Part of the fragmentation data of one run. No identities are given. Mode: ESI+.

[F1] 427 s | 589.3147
- Strong (>40%): 180.102	299.140
- Medium (10-40%): 300.144	301.155	303.171
- Weak (<10%): 124.080	142.935	164.922	166.064	166.087	181.104	182.110	214.050	271.150	297.122	299.082	302.161	304.181	305.182	308.167	361.201	462.197	464.219	465.212	527.231	528.281	529.339

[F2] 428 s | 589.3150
- Strong (>40%): 180.102	299.139
- Medium (10-40%): 214.047	300.144	301.155	303.172	464.218
- Weak (<10%): 124.074	181.106	215.052	271.144	297.124	298.120	302.161	304.174	305.178	465.224	466.224

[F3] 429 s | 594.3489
- Strong (>40%): 180.102	301.155
- Medium (10-40%): 299.142	300.141	302.157
- Weak (<10%): 142.938	181.106	265.159	303.165	304.170	305.191	313.155	323.147	349.157	465.214

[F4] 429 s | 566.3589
- Strong (>40%): 146.061	174.057	192.065
- Medium (10-40%): 135.115	142.941	165.092	357.279
- Weak (<10%): 128.051	133.095	139.008	143.070	147.115	193.066	195.137	211.103	255.135	257.229	267.122	275.209	305.135	339.275	358.282	485.365	563.298

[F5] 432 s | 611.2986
- Strong (>40%): 202.086	313.153	325.153
- Medium (10-40%): 281.164	314.155	326.157	609.338
- Weak (<10%): 142.940	146.060	188.074	191.066	193.082	203.091	237.108	242.070	309.121	312.140	315.166	321.118	321.246	327.166	488.219	535.175	608.893

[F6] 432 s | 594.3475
- Strong (>40%): 301.155
- Medium (10-40%): 180.102	302.159	303.171
- Weak (<10%): 124.075	181.106	273.159	299.139	300.146	304.171	466.234	467.235

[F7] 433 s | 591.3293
- Strong (>40%): 180.102	301.155
- Medium (10-40%): 299.141	302.159	303.170
- Weak (<10%): 124.076	181.106	214.047	273.161	297.124	300.144	304.176	464.219	465.223	466.232	467.238

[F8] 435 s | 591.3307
- Strong (>40%): 180.103	301.155
- Medium (10-40%): 299.139	302.159	303.170	466.234
- Weak (<10%): 123.042	124.075	181.106	214.044	271.144	273.163	300.144	304.174	464.217	467.239

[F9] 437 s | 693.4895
- Strong (>40%): 90.978	123.045	193.084	271.114	347.132	415.269	497.321	628.178	657.264

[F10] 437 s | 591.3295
- Strong (>40%): 301.155
- Medium (10-40%): 180.103	302.158	303.169
- Weak (<10%): 124.076	181.106	273.157	299.140	300.141	304.173	466.235	467.236

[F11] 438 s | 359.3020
- Strong (>40%): 93.071	95.086	107.086	109.102	121.101	135.117	149.132
- Medium (10-40%): 67.055	79.054	81.071	105.072	119.087	123.116	133.101	145.102	147.116	159.116	161.135	163.149	177.128	189.166
- Weak (<10%): 69.071	91.054	121.064	137.100	148.118	150.139	151.115	163.111	167.107	175.149	177.163	187.150	195.138	217.194	263.200

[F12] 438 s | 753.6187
- Strong (>40%): 359.294
- Medium (10-40%): 341.284	360.298
- Weak (<10%): 81.070	95.086	109.101	121.101	135.118	137.134	149.134	150.137	151.112	151.148	163.148	169.123	177.163	181.122	189.163	191.181	195.138	203.180	205.161	209.155	217.195	223.169	235.170	237.185	245.227	249.186	263.201	277.217	303.232	323.273	324.277	342.288	361.301

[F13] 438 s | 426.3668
- Strong (>40%): 85.030
- Medium (10-40%): 107.087
- Weak (<10%): 69.071	83.085	86.034	123.043	135.117	144.106	157.106	207.098	237.109

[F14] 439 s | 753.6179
- Strong (>40%): 359.295
- Medium (10-40%): 323.274	341.284	360.298
- Weak (<10%): 95.086	109.102	121.102	135.117	137.132	149.132	151.149	163.149	167.107	169.122	177.164	181.122	189.165	191.180	195.139	203.179	205.159	205.196	209.154	217.196	223.170	231.211	235.171	237.185	245.227	249.185	263.203	277.218	324.278	342.286	357.279	361.303

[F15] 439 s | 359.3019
- Strong (>40%): 81.070	95.086	107.086	109.102	121.102	135.117	149.133
- Medium (10-40%): 67.055	79.056	83.087	91.055	93.070	105.071	119.085	123.117	133.101	136.121	145.101	147.117	149.097	153.090	159.116	161.133	163.148	175.148	177.164	181.124	189.166	195.137	201.164	203.178	213.163	249.183
- Weak (<10%): 163.112	263.200	323.271

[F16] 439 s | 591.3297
- Strong (>40%): 301.155
- Medium (10-40%): 180.102	302.158	303.170
- Weak (<10%): 124.076	181.105	273.162	299.140	300.142	304.175	466.232	467.236

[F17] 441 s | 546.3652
- Strong (>40%): 104.107	487.282
- Medium (10-40%): 146.982	341.312	488.280
- Weak (<10%): 71.090	85.104	86.097	136.047	158.966	180.097	253.132	254.139	314.148	325.207	335.180	342.309	343.310	421.262	489.288	543.342	544.339

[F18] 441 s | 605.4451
- Strong (>40%): 313.152	314.156	397.242	415.252	487.283	488.279	546.359
- Medium (10-40%): 104.108	165.090	202.086	239.130	315.151	343.137	416.252	421.270	433.259	603.416

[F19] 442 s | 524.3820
- Strong (>40%): 184.074
- Medium (10-40%): 104.108
- Weak (<10%): 86.097	105.111	125.000	166.064	185.077	258.110	341.306	342.306	506.363

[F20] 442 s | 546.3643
- Strong (>40%): 487.281
- Medium (10-40%): 104.107	146.982	341.306	488.281
- Weak (<10%): 86.097	95.086	105.109	109.101	121.063	123.041	123.116	197.078	209.076	253.130	254.140	285.274	293.147	297.125	341.243	342.306	364.292	415.254	443.252	489.286

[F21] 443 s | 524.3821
- Strong (>40%): 184.074
- Medium (10-40%): 104.107
- Weak (<10%): 86.097	105.111	125.000	166.062	185.077	186.078	258.112	341.305	342.307	506.361	507.365

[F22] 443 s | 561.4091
- Strong (>40%): 197.078	393.203	419.226	421.270	422.272	501.354	559.364

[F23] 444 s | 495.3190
- Strong (>40%): 155.011
- Medium (10-40%): 98.984	184.072	433.262	495.312
- Weak (<10%): 97.063	107.085	123.043	124.038	165.053	173.017	179.070	209.082	238.118	254.189	277.137	279.115	325.128	397.241	415.247	416.244	451.266	493.257

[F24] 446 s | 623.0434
- Strong (>40%): 540.008
- Medium (10-40%): 393.975	413.975	415.975	455.987	475.995	477.989	541.014	558.014
- Weak (<10%): 269.938	291.937	331.955	333.950	351.961	353.955	457.981	478.983

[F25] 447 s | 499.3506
- Strong (>40%): 335.258	481.332	497.320
- Medium (10-40%): 90.977	104.108	121.066	123.042	184.071	187.073	413.227	415.257	433.265	482.333

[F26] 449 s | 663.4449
- Strong (>40%): 123.043	136.060	341.154	345.240	375.254
- Medium (10-40%): 193.085	307.230	337.158	440.205

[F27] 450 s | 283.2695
- Strong (>40%): 67.056	69.071	79.055	81.070	83.086	93.071	95.086	97.065	97.102	107.086	121.101	135.118
- Medium (10-40%): 77.039	83.048	84.090	91.054	105.045	108.090	109.102	111.080	119.060	125.097	139.113	149.133	163.149
- Weak (<10%): 55.055	71.086	80.061	94.073	105.069	111.117	122.106	150.135	153.125	205.194	247.241

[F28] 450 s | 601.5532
- Strong (>40%): 247.243	265.254	283.264
- Medium (10-40%): 125.095	135.117	139.112	149.133	153.128	157.123	163.149	167.143	177.165	181.158	185.154	195.176	248.246	266.256	284.266	313.155
- Weak (<10%): 83.086	85.101	95.085	97.066	97.101	109.101	111.117	121.101	129.093	143.106	171.139	191.180	199.170	205.197	209.190	213.186	227.200

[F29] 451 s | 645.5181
- Strong (>40%): 345.238
- Medium (10-40%): 346.242	346.270
- Weak (<10%): 123.041	197.079	323.143	347.247	347.277	642.385

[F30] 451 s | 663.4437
- Strong (>40%): 345.236
- Medium (10-40%): 337.274	661.465
- Weak (<10%): 123.042	163.153	165.050	197.079	209.078	210.081	217.028	237.110	253.143	272.296	279.125	295.151	311.148	323.244	339.215	341.167	346.249	349.155	361.236	367.181	371.167	495.267	551.366	625.489	644.478	661.298	661.389

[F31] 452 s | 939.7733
- Strong (>40%): 345.242	639.486
- Medium (10-40%): 640.492
- Weak (<10%): 98.069	323.256	339.225	340.230	346.241	357.226	375.246	481.205	546.349	613.285	621.382	641.488	643.266	644.022	736.484

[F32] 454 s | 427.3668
- Strong (>40%): 165.091
- Medium (10-40%): 166.095	321.210	339.222
- Weak (<10%): 67.055	81.071	95.087	109.102	119.086	123.118	137.095	151.077	179.105	351.163

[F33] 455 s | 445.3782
- Strong (>40%): 165.092
- Medium (10-40%): 120.082	166.094
- Weak (<10%): 95.087	109.101	123.080	137.096	139.113	191.104	205.122	443.333

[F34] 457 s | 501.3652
- Strong (>40%): 123.042	158.965	237.111	251.121	343.227	414.236

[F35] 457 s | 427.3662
- Strong (>40%): 165.091
- Medium (10-40%): 137.095	166.094
- Weak (<10%): 90.980	93.071	95.086	107.083	119.088	133.071	135.081	145.102	149.095	157.102	163.075	205.119	220.933	321.212	339.221	345.230

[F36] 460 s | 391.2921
- Strong (>40%): 137.060	177.090
- Medium (10-40%): 109.063	138.065	163.078
- Weak (<10%): 81.067	121.063	175.080	175.115	178.099	181.080	205.119	205.194

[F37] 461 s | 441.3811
- Strong (>40%): 165.091
- Medium (10-40%): 95.086	107.087	109.101	119.087	121.102	123.117	135.117	137.098	147.116	159.116	161.131	163.150	175.148	201.164	203.181	215.181	229.196
- Weak (<10%): 81.071	93.071	105.071	111.081	133.102	145.100	149.134	151.114	165.128	173.133	177.163	187.150	189.166	217.196	221.189	234.201	257.228	269.226

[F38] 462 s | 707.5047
- Strong (>40%): 123.043	123.083	137.057	226.954	249.109	251.090	251.130	253.104
- Medium (10-40%): 97.066	128.953	163.115	164.076	181.081	193.084	197.078	209.079	221.083	237.111	254.114	265.105	271.116	304.910	327.141	355.267	367.181	369.188	421.221	441.213	449.258	485.368	601.183	644.010	703.355	703.458	705.355	705.415

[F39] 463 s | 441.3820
- Strong (>40%): 95.085	165.091
- Medium (10-40%): 83.085	91.056	93.069	107.086	109.102	111.080	119.086	121.101	123.118	131.087	135.117	137.132	139.112	145.101	147.118	149.134	151.111	161.133	163.148	173.134	175.146	176.154	177.165	187.148	189.165	201.167	203.179	215.183	229.195	243.207	423.356	441.377
- Weak (<10%): 105.071	227.182

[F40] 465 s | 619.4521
- Strong (>40%): 477.988	540.006
- Medium (10-40%): 165.091	393.973	415.973	455.986	457.989	475.996	558.018
- Weak (<10%): 125.993	184.071	210.919	247.941	248.919	269.938	270.005	289.940	290.925	291.943	311.945	331.959	333.951	351.965	353.958	373.965	395.967	413.980	414.965	416.955	435.974	477.013	478.989	485.363	541.011	559.024	602.022

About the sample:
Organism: Homo sapiens
Mass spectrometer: maXis
Study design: Stool and serum metabolomes of patients with inflammatory bowel disease (Crohn's disease, ulcerative colitis) and healthy controls were profiled by untargeted LC-MS/MS. The design compares disease groups and sample types to find molecular signatures of Crohn's disease location and severity.
Sample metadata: clinical group: ulcerative colitis; material: feces
Study: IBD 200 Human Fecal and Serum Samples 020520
